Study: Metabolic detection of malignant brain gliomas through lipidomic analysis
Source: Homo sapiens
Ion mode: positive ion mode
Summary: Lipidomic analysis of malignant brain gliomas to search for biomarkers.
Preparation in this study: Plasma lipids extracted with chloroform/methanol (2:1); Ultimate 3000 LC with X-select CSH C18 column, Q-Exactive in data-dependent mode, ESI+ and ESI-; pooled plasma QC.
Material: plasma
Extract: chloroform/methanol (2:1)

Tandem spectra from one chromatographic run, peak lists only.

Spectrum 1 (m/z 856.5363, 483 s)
60.082 (4)
86.097 (20)
125.000 (10)
184.073 (100)
185.077 (5)
856.537 (7)

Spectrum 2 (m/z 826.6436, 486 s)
59.061 (4)
60.082 (3)
86.097 (16)
125.000 (9)
184.073 (100)
185.077 (3)
768.590 (15)
769.592 (5)

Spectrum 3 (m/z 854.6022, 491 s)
60.082 (3)
86.097 (17)
125.000 (9)
184.073 (100)
185.077 (3)
854.603 (12)

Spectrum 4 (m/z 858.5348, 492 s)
60.082 (3)
86.097 (20)
125.000 (11)
184.073 (100)
185.077 (7)
858.533 (8)

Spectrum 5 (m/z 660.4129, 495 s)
59.061 (100)
95.086 (3)
118.050 (3)
252.232 (6)
512.444 (11)
526.439 (16)
527.446 (5)
584.396 (5)
588.459 (5)
624.438 (3)
660.414 (71)

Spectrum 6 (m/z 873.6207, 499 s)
67.055 (2)
71.074 (3)
81.071 (3)
86.097 (57)
95.086 (3)
109.102 (2)
125.000 (4)
146.982 (27)
184.073 (50)
306.333 (2)
614.590 (3)
640.558 (3)
654.578 (100)
655.583 (30)
675.252 (2)
690.556 (8)
691.556 (3)
814.541 (20)
815.539 (4)
873.623 (79)

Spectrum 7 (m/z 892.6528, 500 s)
86.097 (17)
125.000 (9)
184.073 (100)
185.077 (4)
834.600 (18)
835.603 (7)

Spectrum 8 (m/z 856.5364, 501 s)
60.082 (4)
86.097 (23)
125.000 (11)
146.982 (6)
184.073 (100)
185.077 (4)
673.516 (2)

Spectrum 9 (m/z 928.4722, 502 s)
71.074 (3)
86.097 (21)
104.107 (2)
125.000 (14)
184.073 (100)
185.077 (5)
928.472 (13)

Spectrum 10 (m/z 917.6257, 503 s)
86.097 (17)
125.000 (10)
184.073 (100)
185.077 (3)
917.626 (7)

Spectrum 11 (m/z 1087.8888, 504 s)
78.011 (2)
81.071 (4)
83.086 (2)
85.102 (2)
95.086 (6)
109.101 (2)
184.073 (3)
280.264 (3)
316.239 (4)
334.250 (63)
335.253 (5)
544.449 (100)
545.453 (16)

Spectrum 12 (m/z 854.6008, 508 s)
60.082 (3)
86.097 (16)
125.000 (10)
184.073 (100)
185.077 (3)
854.603 (14)

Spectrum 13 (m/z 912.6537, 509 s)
86.097 (17)
125.000 (10)
184.073 (100)
185.077 (3)
854.603 (22)
855.606 (7)

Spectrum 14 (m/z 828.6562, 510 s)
59.061 (3)
60.082 (3)
86.097 (15)
104.107 (3)
125.000 (9)
184.073 (100)
185.077 (4)
770.606 (12)
771.609 (4)

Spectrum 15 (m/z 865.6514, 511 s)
60.082 (3)
86.097 (17)
104.107 (2)
125.000 (10)
184.073 (100)
185.077 (4)
865.662 (4)

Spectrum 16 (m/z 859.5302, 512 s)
60.082 (3)
86.097 (20)
87.100 (2)
125.000 (11)
184.073 (100)
185.077 (16)
186.078 (7)
859.525 (3)

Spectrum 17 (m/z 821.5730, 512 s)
59.061 (3)
60.082 (4)
86.097 (21)
125.000 (10)
146.982 (5)
184.073 (100)
185.077 (10)
186.077 (3)
522.355 (2)
570.523 (9)
571.524 (3)
694.511 (3)
753.589 (14)
754.591 (5)
762.594 (4)

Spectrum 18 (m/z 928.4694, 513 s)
86.097 (22)
104.108 (3)
125.000 (13)
146.983 (3)
184.073 (100)
185.076 (5)
928.471 (11)

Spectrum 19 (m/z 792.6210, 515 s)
60.082 (3)
86.097 (14)
125.000 (8)
184.073 (100)
185.077 (3)
734.569 (19)
735.572 (5)

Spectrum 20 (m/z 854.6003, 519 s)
60.082 (4)
86.097 (17)
125.000 (10)
184.073 (100)
185.077 (3)
854.604 (17)

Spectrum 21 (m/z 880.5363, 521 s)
86.097 (19)
125.000 (11)
146.982 (2)
184.073 (100)
185.077 (4)
782.559 (4)

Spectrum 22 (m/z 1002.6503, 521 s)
86.097 (10)
121.102 (2)
125.000 (5)
163.112 (3)
184.073 (40)
203.143 (12)
219.174 (100)
220.179 (6)
325.181 (3)
381.243 (22)
437.302 (3)
480.250 (9)
482.265 (3)
510.256 (3)
566.321 (11)
728.426 (3)
782.563 (2)
834.471 (3)
890.530 (7)
946.593 (2)
983.560 (3)
984.551 (3)

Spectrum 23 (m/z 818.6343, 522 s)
60.082 (3)
86.097 (14)
125.000 (8)
184.073 (100)
185.077 (3)
760.585 (23)
761.588 (7)

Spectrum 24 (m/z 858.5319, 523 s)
60.081 (3)
86.097 (24)
125.000 (11)
184.073 (100)
185.077 (8)
256.094 (4)
858.534 (8)

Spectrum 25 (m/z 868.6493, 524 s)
86.097 (18)
125.000 (9)
184.073 (100)
185.077 (3)
810.600 (16)
811.604 (7)

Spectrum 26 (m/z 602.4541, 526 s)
57.071 (4)
59.061 (4)
67.055 (3)
69.071 (3)
71.086 (3)
81.070 (4)
84.081 (2)
95.086 (4)
98.097 (2)
224.237 (4)
252.232 (9)
262.253 (3)
280.263 (4)
316.240 (17)
374.246 (4)
392.256 (13)
526.439 (100)
527.442 (23)
602.458 (6)

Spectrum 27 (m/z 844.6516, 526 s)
60.082 (3)
86.097 (17)
125.000 (8)
184.073 (100)
185.077 (4)
786.600 (12)
787.605 (5)

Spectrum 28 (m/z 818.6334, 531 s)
59.061 (3)
60.082 (3)
86.097 (17)
125.000 (8)
184.073 (100)
185.077 (4)
760.585 (17)
761.586 (4)

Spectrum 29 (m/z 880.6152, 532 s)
86.097 (19)
104.107 (2)
125.000 (12)
184.073 (100)
185.077 (4)
880.625 (10)

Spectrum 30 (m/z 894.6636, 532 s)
86.097 (18)
125.000 (9)
184.073 (100)
185.077 (3)
836.615 (15)
837.619 (6)

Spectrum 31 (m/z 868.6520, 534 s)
86.097 (15)
125.000 (9)
184.073 (100)
185.077 (3)
810.600 (19)
811.604 (6)

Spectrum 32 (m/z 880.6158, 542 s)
86.097 (18)
104.107 (2)
125.000 (10)
184.073 (100)
185.077 (4)
880.621 (12)

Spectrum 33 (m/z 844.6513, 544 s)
60.082 (3)
86.097 (15)
125.000 (8)
184.073 (100)
185.077 (3)
786.600 (19)
787.604 (6)

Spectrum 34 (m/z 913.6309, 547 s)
86.097 (19)
104.107 (5)
125.000 (9)
184.073 (100)
694.586 (5)
913.629 (12)

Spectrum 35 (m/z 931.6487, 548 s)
86.097 (17)
104.107 (4)
125.000 (12)
184.073 (100)
913.632 (9)
914.629 (2)

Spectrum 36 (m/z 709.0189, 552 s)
57.071 (17)
251.048 (4)
327.078 (37)
328.083 (6)
383.140 (50)
383.189 (2)
384.144 (12)
439.144 (2)
439.203 (53)
439.262 (2)
440.207 (16)
495.266 (100)
496.269 (35)
551.329 (48)
552.332 (18)
607.390 (33)
608.393 (14)
663.453 (85)
664.457 (52)

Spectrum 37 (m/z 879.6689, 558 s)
86.097 (17)
125.000 (10)
184.073 (100)
185.077 (3)
879.671 (6)

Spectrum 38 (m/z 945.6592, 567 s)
86.097 (19)
125.000 (12)
184.073 (100)
185.077 (4)
945.657 (7)

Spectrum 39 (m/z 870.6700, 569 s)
86.097 (15)
125.000 (8)
184.073 (100)
185.077 (3)
812.616 (17)
813.619 (6)

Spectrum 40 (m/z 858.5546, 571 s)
60.082 (4)
86.097 (20)
125.000 (10)
184.073 (100)
185.077 (3)
858.556 (14)

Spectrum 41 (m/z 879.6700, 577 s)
86.097 (23)
88.113 (2)
125.000 (11)
146.982 (7)
184.073 (100)
185.077 (2)
879.665 (5)

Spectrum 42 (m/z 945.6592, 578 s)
86.097 (18)
125.000 (12)
184.073 (100)
185.077 (3)
945.658 (7)

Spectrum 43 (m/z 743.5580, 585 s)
59.061 (100)
67.055 (3)
81.071 (4)
83.086 (3)
85.102 (3)
91.930 (5)
95.086 (4)
109.102 (5)
123.117 (4)
135.117 (3)
159.117 (4)
184.074 (5)
357.202 (4)
359.220 (4)
367.336 (17)
368.337 (8)
369.351 (10)
375.213 (39)
376.215 (3)
385.346 (4)
603.532 (9)
743.552 (60)

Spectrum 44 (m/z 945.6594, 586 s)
86.097 (19)
125.000 (12)
184.073 (100)
185.077 (3)
945.659 (9)

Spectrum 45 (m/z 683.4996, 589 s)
59.061 (20)
73.048 (23)
81.071 (3)
88.113 (3)
91.058 (27)
95.086 (4)
109.102 (3)
149.045 (7)
167.056 (11)
225.043 (10)
239.096 (9)
285.010 (10)
299.063 (8)
313.274 (4)
335.256 (9)
355.071 (13)
359.028 (22)
387.954 (3)
429.089 (28)
647.522 (100)
648.527 (35)
683.499 (88)

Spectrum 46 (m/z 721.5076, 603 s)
59.061 (100)
88.113 (6)
184.073 (12)

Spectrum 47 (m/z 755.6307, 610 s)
59.061 (100)
71.086 (3)
81.071 (4)
83.086 (2)
95.086 (4)
105.070 (2)
109.102 (3)
121.102 (2)
133.102 (2)
135.117 (3)
147.117 (5)
159.117 (2)
161.133 (3)
184.073 (4)
335.219 (4)
367.336 (3)
369.351 (11)
370.354 (6)
719.556 (10)
720.559 (4)

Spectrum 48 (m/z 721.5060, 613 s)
59.061 (100)
88.113 (3)
184.074 (8)
337.234 (7)

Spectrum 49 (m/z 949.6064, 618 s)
86.097 (19)
125.000 (11)
184.073 (100)
185.077 (3)
949.604 (7)

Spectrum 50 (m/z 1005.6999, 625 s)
81.070 (3)
86.097 (2)
88.113 (5)
95.086 (2)
184.073 (9)
199.075 (40)
203.143 (5)
219.174 (96)
220.178 (7)
253.122 (2)
255.138 (100)
256.141 (10)
309.184 (2)
311.200 (49)
312.204 (4)
365.246 (2)
367.261 (6)
764.420 (2)
820.480 (3)
876.539 (2)

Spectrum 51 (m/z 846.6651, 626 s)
60.082 (3)
86.097 (15)
125.000 (9)
184.073 (100)
185.077 (3)
788.615 (18)
789.620 (6)

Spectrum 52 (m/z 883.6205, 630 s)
86.097 (16)
125.000 (10)
184.073 (100)
185.077 (3)
883.621 (5)

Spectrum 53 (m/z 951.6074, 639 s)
67.055 (4)
79.055 (2)
81.070 (4)
86.097 (17)
93.070 (2)
95.086 (3)
104.107 (3)
109.101 (3)
125.000 (11)
184.073 (100)
185.077 (6)

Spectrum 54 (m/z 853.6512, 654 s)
60.082 (3)
86.097 (17)
125.000 (10)
184.073 (100)
185.077 (4)
853.659 (5)

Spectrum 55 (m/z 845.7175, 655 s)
60.082 (3)
86.097 (14)
125.000 (7)
184.073 (100)
185.077 (3)
787.668 (10)
788.671 (3)

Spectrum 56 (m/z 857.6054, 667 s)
60.082 (4)
86.097 (18)
125.000 (10)
184.073 (100)
185.077 (3)
857.606 (3)

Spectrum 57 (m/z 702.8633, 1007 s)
51.052 (3)
73.029 (4)
86.002 (3)
89.060 (4)
90.977 (87)
158.964 (71)
172.979 (4)
224.901 (3)
226.951 (100)
226.972 (5)
240.968 (4)
346.708 (4)
362.928 (30)
399.121 (4)
430.914 (37)
498.903 (5)
524.711 (3)

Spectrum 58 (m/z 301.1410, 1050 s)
52.014 (3)
55.081 (4)
59.061 (7)
69.887 (4)
71.930 (5)
74.097 (6)
89.060 (7)
90.977 (10)
99.045 (4)
102.092 (7)
106.066 (9)
164.920 (8)
228.947 (4)
301.142 (100)
